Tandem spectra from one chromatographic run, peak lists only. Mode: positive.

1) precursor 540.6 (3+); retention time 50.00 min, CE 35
491.2 (17)  491.4 (18)  491.9 (5)  497.7 (8)  509.7 (13)  510.2 (4)  525.4 (8)  525.8 (8)  526.1 (5)  736.2 (100)  736.8 (82)  737.3 (32)

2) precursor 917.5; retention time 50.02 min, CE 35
424.7 (30)  474.8 (36)  525.3 (27)  591.0 (30)  736.8 (37)  746.9 (100)  747.3 (36)  768.9 (35)  843.7 (28)  863.6 (28)  865.7 (34)  896.5 (49)  898.0 (40)  905.0 (43)

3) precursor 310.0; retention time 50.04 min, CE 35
176.9 (15)  201.9 (15)  203.9 (19)  208.0 (8)  208.9 (6)  244.0 (30)  245.0 (19)  246.0 (71)  246.9 (20)  267.9 (68)  268.9 (14)  280.9 (11)  281.9 (100)  282.9 (14)

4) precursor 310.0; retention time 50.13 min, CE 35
177.0 (12)  201.9 (18)  203.9 (23)  208.0 (7)  209.1 (9)  210.1 (6)  244.0 (28)  244.9 (22)  245.9 (80)  246.9 (21)  267.8 (53)  280.9 (14)  281.9 (100)  282.9 (15)

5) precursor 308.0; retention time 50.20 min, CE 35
174.8 (9)  174.9 (9)  201.9 (34)  202.8 (9)  207.9 (11)  209.0 (8)  243.9 (100)  245.0 (23)  246.0 (13)  265.9 (58)  267.9 (11)  279.9 (100)  280.9 (12)  281.8 (9)

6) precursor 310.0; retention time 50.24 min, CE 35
176.9 (12)  201.9 (17)  203.7 (17)  203.9 (28)  209.0 (18)  244.0 (27)  245.0 (20)  246.0 (72)  246.9 (15)  247.1 (13)  267.9 (48)  281.0 (11)  281.9 (100)  282.9 (17)

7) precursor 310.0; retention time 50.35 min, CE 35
176.9 (15)  201.9 (17)  203.6 (14)  203.9 (30)  208.9 (13)  243.9 (36)  244.9 (21)  246.0 (73)  246.9 (17)  266.9 (9)  267.8 (49)  281.0 (12)  281.9 (100)  282.9 (15)

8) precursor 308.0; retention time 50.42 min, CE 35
174.9 (7)  176.8 (7)  201.9 (40)  203.0 (7)  207.9 (10)  208.9 (12)  244.0 (100)  245.0 (20)  246.0 (14)  265.9 (29)  267.9 (6)  280.0 (86)  280.9 (14)  281.9 (11)

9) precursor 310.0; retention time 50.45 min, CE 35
176.8 (11)  201.8 (11)  203.8 (22)  208.9 (11)  210.9 (12)  243.9 (26)  244.9 (12)  245.1 (10)  246.0 (54)  246.9 (18)  267.9 (35)  280.7 (9)  280.9 (19)  281.9 (100)

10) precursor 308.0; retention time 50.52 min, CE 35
174.9 (10)  201.6 (17)  201.9 (24)  208.9 (12)  209.9 (8)  238.0 (8)  244.0 (87)  244.9 (16)  245.1 (20)  246.0 (9)  265.9 (52)  280.0 (100)  280.8 (10)  281.9 (11)

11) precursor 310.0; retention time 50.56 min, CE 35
176.8 (9)  201.6 (12)  201.9 (14)  204.0 (23)  244.0 (24)  244.9 (15)  245.1 (16)  246.0 (57)  247.0 (19)  267.8 (40)  268.8 (9)  280.9 (13)  281.9 (100)  282.8 (13)

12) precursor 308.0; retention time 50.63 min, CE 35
174.9 (9)  176.9 (9)  201.9 (23)  207.9 (8)  208.9 (12)  243.9 (86)  245.0 (25)  246.1 (16)  265.5 (9)  265.9 (31)  280.0 (100)  280.9 (19)  281.1 (10)  281.7 (6)

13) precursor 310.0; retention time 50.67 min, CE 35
176.8 (12)  201.8 (15)  202.0 (20)  203.0 (13)  203.8 (26)  203.9 (25)  244.0 (48)  245.0 (20)  246.0 (71)  247.0 (32)  267.9 (43)  280.9 (14)  281.1 (13)  281.9 (100)

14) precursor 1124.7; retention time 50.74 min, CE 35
937.0 (27)  983.9 (18)  994.5 (12)  994.9 (11)  1064.9 (10)  1065.6 (100)  1066.6 (73)  1067.4 (25)  1067.6 (31)  1068.8 (12)  1105.5 (33)  1105.8 (21)  1106.5 (16)  1106.7 (14)

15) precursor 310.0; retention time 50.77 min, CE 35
176.8 (15)  201.8 (13)  202.0 (13)  203.9 (25)  209.1 (15)  244.0 (47)  245.2 (12)  246.0 (58)  247.0 (28)  266.9 (10)  267.8 (30)  268.8 (11)  281.9 (100)  282.9 (17)

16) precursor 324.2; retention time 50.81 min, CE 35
268.0 (100)  269.1 (19)

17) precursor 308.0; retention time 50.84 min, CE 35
175.0 (13)  201.9 (33)  208.0 (10)  209.0 (16)  243.9 (96)  244.8 (20)  245.0 (26)  245.7 (8)  246.0 (11)  265.8 (33)  280.0 (100)  281.0 (11)  281.8 (9)  290.2 (8)

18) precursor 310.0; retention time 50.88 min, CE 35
176.8 (14)  201.8 (15)  203.9 (27)  243.7 (8)  243.9 (33)  245.0 (21)  246.0 (74)  246.9 (17)  267.8 (41)  268.9 (9)  281.0 (19)  281.9 (100)  282.9 (11)  283.2 (8)

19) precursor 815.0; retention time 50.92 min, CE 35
241.8 (17)  242.0 (15)  343.8 (16)  345.7 (17)  346.0 (23)  437.9 (94)  439.0 (16)  439.9 (100)  441.8 (35)  533.9 (15)  665.2 (16)  796.2 (22)  796.4 (24)  804.7 (14)

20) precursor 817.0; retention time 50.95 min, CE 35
242.0 (9)  243.9 (7)  343.7 (9)  345.9 (29)  347.9 (12)  437.8 (53)  438.8 (15)  439.9 (100)  440.9 (32)  441.9 (48)  443.9 (11)  531.9 (12)  533.8 (16)  535.9 (7)

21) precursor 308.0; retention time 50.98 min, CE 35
174.8 (13)  179.9 (7)  201.9 (39)  207.9 (10)  209.0 (11)  223.1 (5)  244.0 (100)  244.9 (24)  245.9 (6)  265.9 (42)  266.8 (8)  279.9 (94)  280.9 (11)  281.1 (9)

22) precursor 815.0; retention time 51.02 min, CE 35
242.0 (11)  244.0 (5)  343.9 (17)  345.9 (17)  437.9 (91)  438.8 (14)  439.9 (100)  440.9 (12)  441.9 (23)  531.8 (12)  533.7 (9)  534.0 (11)  617.0 (7)  796.2 (6)

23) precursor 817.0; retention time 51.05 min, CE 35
241.9 (11)  243.9 (7)  343.9 (10)  345.8 (17)  347.9 (11)  437.9 (41)  438.9 (11)  439.9 (100)  440.9 (25)  441.9 (56)  442.9 (11)  531.9 (7)  533.9 (13)  619.1 (8)

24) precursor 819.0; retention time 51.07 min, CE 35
242.0 (8)  343.9 (7)  345.9 (18)  347.8 (17)  437.9 (19)  439.9 (84)  440.8 (18)  441.9 (100)  442.9 (22)  443.8 (20)  533.9 (13)  535.9 (10)  619.0 (7)  620.9 (11)

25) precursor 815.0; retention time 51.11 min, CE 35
242.0 (11)  341.9 (5)  343.9 (20)  345.9 (16)  437.9 (100)  438.9 (15)  439.9 (95)  440.9 (10)  441.9 (19)  457.5 (5)  531.9 (13)  533.9 (12)  617.0 (6)  619.1 (6)

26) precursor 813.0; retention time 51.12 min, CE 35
343.9 (8)  438.0 (45)  440.0 (17)  666.4 (11)  680.3 (39)  680.8 (32)  723.3 (8)  736.8 (96)  737.2 (100)  737.8 (33)  788.3 (14)  788.7 (21)  802.4 (43)  802.8 (22)

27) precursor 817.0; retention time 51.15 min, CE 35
241.8 (9)  242.0 (7)  343.9 (9)  345.8 (17)  347.8 (12)  437.9 (35)  438.8 (10)  439.0 (8)  439.8 (100)  440.9 (22)  441.8 (52)  533.7 (8)  534.0 (6)  535.6 (7)

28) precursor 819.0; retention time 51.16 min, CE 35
242.0 (8)  244.0 (8)  343.9 (7)  345.9 (17)  347.9 (12)  437.9 (20)  439.9 (100)  440.9 (16)  441.9 (89)  442.9 (13)  443.9 (14)  533.9 (13)  535.9 (13)  619.0 (5)

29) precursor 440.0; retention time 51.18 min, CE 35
180.0 (23)  181.0 (4)  199.9 (4)  242.0 (63)  243.0 (12)  243.9 (27)  259.9 (8)  343.9 (5)  344.9 (12)  345.9 (100)  346.9 (12)  354.9 (6)  403.9 (7)

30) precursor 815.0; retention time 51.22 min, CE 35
242.0 (10)  343.9 (19)  345.9 (15)  437.9 (100)  439.0 (18)  439.9 (98)  440.9 (13)  441.9 (19)  457.3 (4)  531.9 (12)  533.9 (14)  617.1 (5)  619.0 (6)

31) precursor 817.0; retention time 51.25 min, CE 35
242.0 (9)  345.7 (12)  346.0 (11)  347.9 (7)  437.9 (40)  438.9 (9)  439.9 (100)  440.9 (17)  441.9 (56)  442.9 (7)  457.6 (8)  533.9 (15)  535.9 (8)  619.0 (6)

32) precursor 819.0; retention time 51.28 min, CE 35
244.0 (9)  345.9 (20)  347.8 (22)  437.9 (16)  438.9 (10)  439.8 (79)  440.9 (27)  441.8 (100)  442.9 (20)  443.8 (23)  533.9 (13)  535.6 (12)  535.8 (9)  536.0 (9)

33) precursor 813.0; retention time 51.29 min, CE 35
438.0 (46)  666.5 (8)  680.2 (38)  680.8 (30)  681.3 (10)  722.9 (8)  736.8 (100)  737.2 (75)  737.8 (23)  788.3 (15)  788.8 (17)  801.8 (8)  802.4 (35)  802.8 (15)

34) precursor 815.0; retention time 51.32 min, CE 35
242.0 (13)  341.8 (5)  343.9 (19)  345.9 (16)  437.9 (97)  438.9 (19)  439.9 (100)  440.9 (11)  441.9 (24)  457.3 (6)  531.8 (16)  533.9 (13)  617.0 (6)  619.0 (8)

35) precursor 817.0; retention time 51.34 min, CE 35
241.9 (8)  343.9 (11)  345.9 (19)  347.8 (9)  437.9 (44)  438.9 (13)  439.8 (100)  440.8 (26)  441.9 (48)  443.8 (6)  457.4 (6)  531.8 (8)  533.8 (11)  535.9 (7)

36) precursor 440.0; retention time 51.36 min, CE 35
180.0 (25)  199.9 (7)  200.1 (5)  241.9 (65)  242.9 (15)  243.9 (36)  259.9 (5)  344.9 (11)  345.9 (100)  346.9 (16)  347.9 (6)  354.9 (8)  403.9 (9)  404.1 (6)

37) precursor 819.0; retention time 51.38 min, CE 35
242.0 (8)  244.1 (7)  343.9 (7)  345.8 (19)  347.8 (13)  438.0 (19)  439.9 (100)  440.9 (17)  441.9 (80)  442.8 (16)  443.8 (15)  533.9 (19)  535.8 (11)  621.0 (7)

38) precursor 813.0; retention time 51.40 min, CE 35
343.9 (16)  437.9 (88)  439.9 (50)  531.8 (11)  680.3 (23)  680.8 (49)  736.3 (23)  736.7 (29)  737.3 (100)  737.8 (28)  738.1 (17)  788.7 (23)  802.5 (15)  802.9 (32)

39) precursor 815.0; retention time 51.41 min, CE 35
241.9 (10)  341.8 (5)  343.9 (17)  345.9 (17)  347.9 (5)  437.9 (94)  438.9 (17)  439.9 (100)  440.9 (9)  441.9 (23)  455.6 (6)  531.8 (13)  533.8 (13)  619.0 (6)

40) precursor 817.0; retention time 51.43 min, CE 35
242.0 (7)  244.0 (5)  343.9 (10)  345.9 (14)  348.0 (6)  437.9 (40)  438.9 (7)  439.9 (100)  440.9 (16)  441.9 (33)  442.9 (4)  531.8 (6)  533.9 (12)  619.0 (6)

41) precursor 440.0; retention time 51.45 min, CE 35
180.0 (41)  181.0 (8)  242.0 (69)  243.0 (10)  243.1 (9)  244.0 (34)  259.9 (5)  343.9 (6)  344.9 (14)  345.9 (100)  346.9 (12)  347.9 (7)  354.8 (8)  403.9 (10)

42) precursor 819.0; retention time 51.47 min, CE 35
345.9 (28)  348.0 (30)  439.8 (87)  440.9 (39)  441.5 (26)  441.9 (100)  442.9 (24)  459.6 (25)  526.0 (16)  534.1 (19)  535.8 (19)  564.9 (19)  620.9 (23)  744.3 (20)

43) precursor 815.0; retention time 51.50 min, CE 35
242.0 (9)  343.9 (16)  346.0 (13)  438.0 (100)  439.0 (16)  439.9 (81)  440.9 (12)  441.9 (12)  531.9 (11)  533.9 (11)  617.0 (6)  619.0 (5)

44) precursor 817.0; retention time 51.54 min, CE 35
242.0 (8)  343.9 (9)  345.9 (14)  438.0 (42)  439.0 (9)  440.0 (100)  440.9 (14)  441.9 (28)  531.9 (5)  533.9 (12)  619.0 (6)

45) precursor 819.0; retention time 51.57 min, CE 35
242.0 (11)  244.0 (9)  345.9 (19)  347.9 (19)  437.7 (14)  437.9 (10)  439.9 (94)  440.8 (24)  441.9 (100)  442.8 (24)  443.9 (28)  457.5 (11)  535.9 (14)  621.0 (8)

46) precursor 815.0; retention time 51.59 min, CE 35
242.0 (9)  344.0 (18)  345.9 (13)  437.9 (100)  438.9 (16)  440.0 (90)  440.9 (10)  441.9 (10)  455.5 (5)  457.6 (4)  531.9 (12)  533.9 (12)  617.0 (5)  618.9 (6)

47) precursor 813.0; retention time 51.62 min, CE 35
343.9 (16)  438.0 (100)  438.9 (12)  439.9 (47)  680.2 (18)  680.8 (35)  723.3 (13)  736.3 (17)  736.8 (37)  737.3 (87)  737.8 (33)  788.7 (20)  802.4 (14)  802.8 (33)

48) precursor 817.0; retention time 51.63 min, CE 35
242.0 (7)  343.9 (12)  345.9 (18)  347.9 (7)  437.9 (36)  438.9 (9)  439.9 (100)  440.9 (17)  441.9 (52)  442.8 (6)  443.9 (7)  533.9 (13)  536.0 (7)  618.9 (8)

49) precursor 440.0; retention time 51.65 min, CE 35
180.1 (26)  181.0 (5)  200.0 (6)  242.0 (68)  243.0 (16)  244.0 (36)  259.8 (5)  343.8 (7)  344.9 (9)  345.9 (100)  346.9 (11)  354.8 (5)  403.9 (8)

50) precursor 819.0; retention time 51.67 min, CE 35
242.0 (7)  244.1 (6)  343.9 (7)  345.9 (20)  347.9 (12)  437.9 (21)  439.9 (100)  440.9 (20)  441.9 (89)  442.9 (12)  443.9 (15)  533.9 (12)  535.8 (10)  621.0 (6)

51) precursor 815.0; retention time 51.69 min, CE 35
242.0 (8)  343.8 (14)  345.9 (17)  437.9 (92)  438.9 (12)  439.8 (100)  440.8 (8)  441.9 (21)  455.4 (4)  457.5 (4)  531.9 (12)  533.8 (12)  617.0 (5)  619.0 (6)

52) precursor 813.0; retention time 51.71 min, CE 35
343.8 (15)  437.9 (100)  439.9 (65)  531.9 (10)  680.3 (16)  680.9 (33)  736.2 (21)  736.5 (18)  736.8 (21)  737.2 (89)  737.7 (26)  788.7 (31)  802.5 (16)  802.8 (40)

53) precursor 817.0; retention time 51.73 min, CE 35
242.0 (7)  244.1 (5)  343.9 (12)  345.9 (18)  437.9 (45)  439.0 (9)  439.9 (100)  440.9 (17)  442.0 (29)  442.9 (5)  457.5 (4)  531.8 (6)  533.9 (12)  619.0 (6)

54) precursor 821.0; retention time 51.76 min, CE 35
243.8 (6)  244.1 (6)  346.0 (12)  347.9 (14)  349.8 (7)  439.9 (53)  440.9 (12)  441.9 (100)  442.8 (15)  443.0 (14)  443.8 (35)  444.8 (7)  533.9 (6)  535.8 (13)

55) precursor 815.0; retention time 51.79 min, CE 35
242.0 (11)  343.8 (19)  345.7 (11)  346.0 (14)  437.9 (91)  438.9 (15)  439.9 (100)  440.8 (13)  441.9 (25)  457.7 (5)  531.8 (11)  533.9 (13)  617.0 (7)  619.1 (5)

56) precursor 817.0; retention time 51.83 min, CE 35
241.9 (8)  343.9 (8)  345.8 (14)  346.0 (13)  347.8 (10)  437.9 (34)  438.9 (12)  439.8 (100)  440.8 (16)  441.8 (47)  531.9 (5)  533.8 (11)  535.8 (6)  619.0 (6)

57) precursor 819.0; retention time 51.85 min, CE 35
242.0 (10)  244.0 (6)  343.9 (9)  345.9 (16)  347.9 (13)  437.9 (20)  439.9 (100)  440.9 (19)  441.9 (94)  442.9 (15)  443.9 (18)  533.9 (13)  535.9 (14)  619.0 (6)

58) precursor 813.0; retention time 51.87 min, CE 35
438.0 (36)  666.4 (7)  680.3 (36)  680.9 (21)  681.3 (8)  722.9 (10)  723.4 (6)  736.9 (100)  737.3 (57)  737.8 (18)  788.3 (15)  788.8 (13)  801.8 (7)  802.4 (34)

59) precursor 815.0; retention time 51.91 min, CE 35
241.9 (7)  343.9 (11)  344.2 (6)  345.9 (16)  437.9 (65)  438.9 (17)  439.9 (100)  440.9 (9)  441.8 (21)  531.9 (9)  533.8 (21)  535.7 (7)  619.0 (6)  720.7 (6)

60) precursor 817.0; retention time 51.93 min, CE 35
242.0 (7)  243.9 (5)  343.9 (9)  345.9 (14)  347.9 (6)  437.9 (43)  439.0 (9)  439.9 (100)  440.9 (17)  441.9 (41)  531.9 (5)  533.9 (16)  535.9 (6)  618.9 (6)

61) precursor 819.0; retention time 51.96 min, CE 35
241.8 (11)  345.9 (27)  437.9 (18)  439.9 (90)  440.9 (26)  441.8 (100)  442.8 (20)  443.6 (27)  443.8 (31)  533.8 (13)  534.0 (12)  535.7 (16)  535.9 (20)  621.0 (11)

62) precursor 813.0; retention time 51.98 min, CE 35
242.0 (9)  343.9 (16)  345.9 (11)  437.9 (100)  439.9 (60)  531.9 (14)  680.3 (12)  680.8 (30)  681.3 (12)  723.3 (11)  737.3 (96)  737.8 (31)  788.8 (21)  802.8 (30)

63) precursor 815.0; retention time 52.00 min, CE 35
241.9 (11)  242.0 (9)  343.8 (15)  344.0 (11)  345.9 (27)  437.9 (60)  438.5 (8)  438.9 (15)  439.9 (100)  440.9 (10)  441.9 (29)  531.7 (8)  531.9 (9)  533.9 (26)

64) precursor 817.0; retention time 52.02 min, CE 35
241.9 (7)  343.9 (13)  345.9 (22)  347.9 (10)  437.9 (43)  439.8 (100)  440.7 (20)  440.9 (25)  441.9 (62)  442.9 (7)  443.8 (7)  457.6 (7)  533.8 (16)  535.7 (7)

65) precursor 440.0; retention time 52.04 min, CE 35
180.1 (30)  181.0 (6)  199.9 (6)  242.0 (67)  243.0 (11)  244.0 (35)  259.9 (6)  343.8 (5)  344.9 (11)  345.9 (100)  346.9 (11)  347.9 (4)  354.9 (6)  403.9 (9)

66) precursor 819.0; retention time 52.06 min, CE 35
243.9 (15)  345.7 (10)  347.9 (15)  350.0 (8)  438.0 (14)  439.9 (52)  440.8 (33)  441.1 (13)  441.9 (100)  442.9 (24)  443.8 (22)  444.7 (11)  535.8 (9)  537.0 (8)

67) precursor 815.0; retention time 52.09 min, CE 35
242.0 (9)  343.9 (17)  345.9 (12)  437.9 (100)  438.9 (13)  439.9 (92)  440.9 (9)  441.9 (15)  457.4 (4)  531.8 (13)  533.9 (11)  617.0 (5)  619.0 (5)

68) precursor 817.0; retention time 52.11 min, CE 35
242.0 (7)  344.0 (10)  346.0 (17)  347.9 (5)  438.0 (45)  438.9 (7)  439.9 (100)  440.9 (14)  441.9 (27)  531.9 (5)  533.9 (12)  619.0 (4)

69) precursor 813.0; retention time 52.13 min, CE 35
343.9 (16)  438.0 (100)  438.9 (12)  439.9 (65)  531.9 (14)  680.3 (14)  680.7 (35)  681.2 (13)  736.7 (20)  737.2 (97)  737.8 (31)  738.2 (14)  788.8 (27)  802.8 (27)

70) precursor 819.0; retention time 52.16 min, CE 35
242.0 (6)  244.0 (7)  343.9 (7)  345.9 (17)  347.9 (12)  437.9 (24)  438.9 (5)  439.9 (100)  440.9 (20)  441.9 (81)  442.9 (15)  443.9 (15)  533.9 (14)  535.9 (13)

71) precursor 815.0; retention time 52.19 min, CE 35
242.0 (11)  343.9 (18)  345.9 (15)  437.9 (100)  438.9 (15)  439.9 (97)  440.7 (7)  440.9 (8)  441.9 (15)  531.9 (11)  533.9 (12)  616.9 (5)  619.0 (6)

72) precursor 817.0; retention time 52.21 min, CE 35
242.0 (7)  343.9 (7)  345.9 (13)  347.9 (6)  438.0 (38)  438.9 (8)  439.9 (100)  440.9 (11)  441.8 (43)  442.9 (5)  443.8 (6)  532.0 (7)  533.9 (12)  535.9 (6)

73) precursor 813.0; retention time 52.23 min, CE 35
343.9 (18)  345.9 (12)  437.9 (92)  438.9 (11)  439.9 (63)  680.3 (16)  680.8 (32)  736.3 (13)  736.7 (22)  737.3 (100)  737.8 (28)  788.8 (24)  802.3 (11)  802.8 (38)

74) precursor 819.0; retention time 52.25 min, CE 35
241.9 (7)  343.9 (7)  345.9 (16)  347.9 (11)  437.9 (22)  439.9 (100)  440.8 (20)  441.9 (82)  442.8 (14)  443.8 (16)  533.8 (13)  535.8 (10)  536.1 (7)  619.1 (8)

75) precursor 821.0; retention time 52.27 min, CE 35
242.0 (4)  244.0 (7)  346.0 (10)  347.9 (15)  439.9 (45)  440.9 (13)  441.9 (100)  442.9 (18)  443.8 (37)  444.9 (6)  533.9 (6)  535.9 (11)  537.9 (5)  621.0 (4)

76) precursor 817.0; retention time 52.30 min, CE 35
242.0 (10)  343.9 (10)  345.9 (18)  347.9 (7)  437.9 (48)  438.9 (9)  439.8 (100)  440.9 (18)  441.9 (41)  457.4 (5)  457.7 (5)  531.8 (7)  533.9 (12)  619.0 (7)

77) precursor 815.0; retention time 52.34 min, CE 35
241.9 (8)  343.8 (13)  344.1 (8)  345.9 (15)  348.0 (8)  437.9 (57)  438.9 (12)  439.8 (100)  440.7 (11)  440.9 (14)  441.9 (18)  531.8 (8)  533.9 (18)  535.9 (7)

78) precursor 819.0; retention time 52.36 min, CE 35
242.0 (7)  244.0 (5)  343.9 (5)  345.9 (17)  347.9 (15)  438.0 (19)  439.9 (100)  440.8 (19)  441.9 (86)  442.9 (16)  443.8 (17)  533.8 (13)  535.9 (10)  619.0 (5)

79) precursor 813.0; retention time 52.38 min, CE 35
437.9 (100)  439.1 (15)  439.8 (72)  533.9 (14)  619.0 (12)  680.2 (33)  680.8 (20)  736.2 (20)  737.1 (79)  737.8 (26)  738.2 (17)  788.6 (22)  788.9 (13)  802.8 (40)

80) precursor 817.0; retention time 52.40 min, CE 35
242.0 (11)  244.0 (5)  343.9 (10)  345.9 (20)  347.8 (10)  437.9 (36)  438.9 (11)  439.9 (100)  440.8 (22)  441.8 (51)  443.8 (8)  533.8 (11)  535.9 (7)  619.0 (7)

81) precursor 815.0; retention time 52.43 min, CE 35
241.9 (8)  343.8 (17)  345.9 (24)  437.9 (53)  438.9 (14)  439.9 (100)  441.1 (11)  441.9 (29)  457.4 (9)  531.9 (9)  532.8 (8)  533.7 (7)  533.9 (10)  619.0 (8)

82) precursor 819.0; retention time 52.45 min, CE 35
241.9 (9)  345.9 (18)  347.9 (16)  349.9 (7)  437.9 (19)  439.8 (97)  440.8 (25)  441.8 (100)  442.6 (8)  442.9 (14)  443.9 (20)  533.9 (16)  534.9 (7)  535.8 (11)

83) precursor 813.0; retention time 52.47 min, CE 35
343.9 (14)  437.9 (100)  438.9 (14)  439.8 (64)  531.9 (15)  680.1 (14)  680.8 (42)  736.7 (14)  736.8 (23)  737.3 (96)  737.8 (28)  788.8 (22)  802.3 (14)  802.9 (31)

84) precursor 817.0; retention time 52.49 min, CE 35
242.0 (7)  343.8 (9)  345.9 (18)  347.9 (9)  438.0 (45)  438.9 (9)  439.9 (100)  441.0 (22)  441.9 (45)  443.8 (7)  531.9 (5)  533.9 (11)  535.8 (7)  619.0 (6)

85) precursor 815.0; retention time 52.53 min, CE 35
242.0 (9)  343.9 (15)  345.9 (15)  437.9 (81)  438.9 (18)  439.9 (100)  440.8 (9)  441.8 (24)  457.4 (7)  531.7 (8)  531.9 (7)  533.8 (12)  535.8 (5)  619.0 (7)

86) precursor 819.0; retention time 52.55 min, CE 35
241.9 (6)  244.0 (7)  343.9 (7)  345.9 (17)  347.9 (11)  437.9 (19)  439.9 (100)  440.9 (20)  441.9 (94)  442.9 (14)  443.9 (12)  533.9 (13)  535.9 (11)  619.0 (5)

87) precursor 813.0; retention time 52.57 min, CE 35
242.0 (15)  343.9 (15)  437.9 (100)  439.9 (65)  531.8 (21)  680.8 (19)  681.2 (13)  736.2 (15)  736.8 (32)  737.3 (57)  737.6 (39)  788.7 (16)  802.8 (40)  803.3 (24)

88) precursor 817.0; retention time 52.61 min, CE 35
241.9 (10)  343.9 (8)  345.9 (18)  347.7 (9)  437.9 (33)  438.8 (8)  439.8 (100)  440.6 (12)  440.9 (21)  441.9 (60)  444.0 (5)  459.4 (6)  534.0 (10)  535.0 (7)

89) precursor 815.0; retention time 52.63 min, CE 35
242.0 (8)  343.9 (15)  345.9 (19)  347.9 (7)  437.9 (59)  438.9 (16)  439.9 (100)  440.7 (6)  440.9 (6)  441.8 (27)  457.4 (6)  531.8 (8)  533.8 (13)  535.9 (6)

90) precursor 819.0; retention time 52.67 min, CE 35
242.0 (10)  243.9 (8)  343.9 (7)  345.9 (16)  347.9 (14)  437.8 (16)  438.0 (17)  440.0 (100)  440.9 (19)  441.9 (90)  442.9 (15)  443.9 (16)  533.9 (15)  535.9 (14)

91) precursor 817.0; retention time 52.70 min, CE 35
342.0 (7)  343.8 (8)  344.0 (7)  345.8 (15)  347.9 (8)  437.9 (36)  438.8 (7)  439.9 (100)  440.9 (14)  441.8 (50)  442.9 (7)  533.8 (12)  534.8 (8)  535.9 (13)

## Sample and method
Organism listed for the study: Lotus japonicus
Mass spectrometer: LTQ-FT (Thermo Fisher Scientific)
This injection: tissue: leaf; organism: Lotus japonicus; ecotype: B-129
Project: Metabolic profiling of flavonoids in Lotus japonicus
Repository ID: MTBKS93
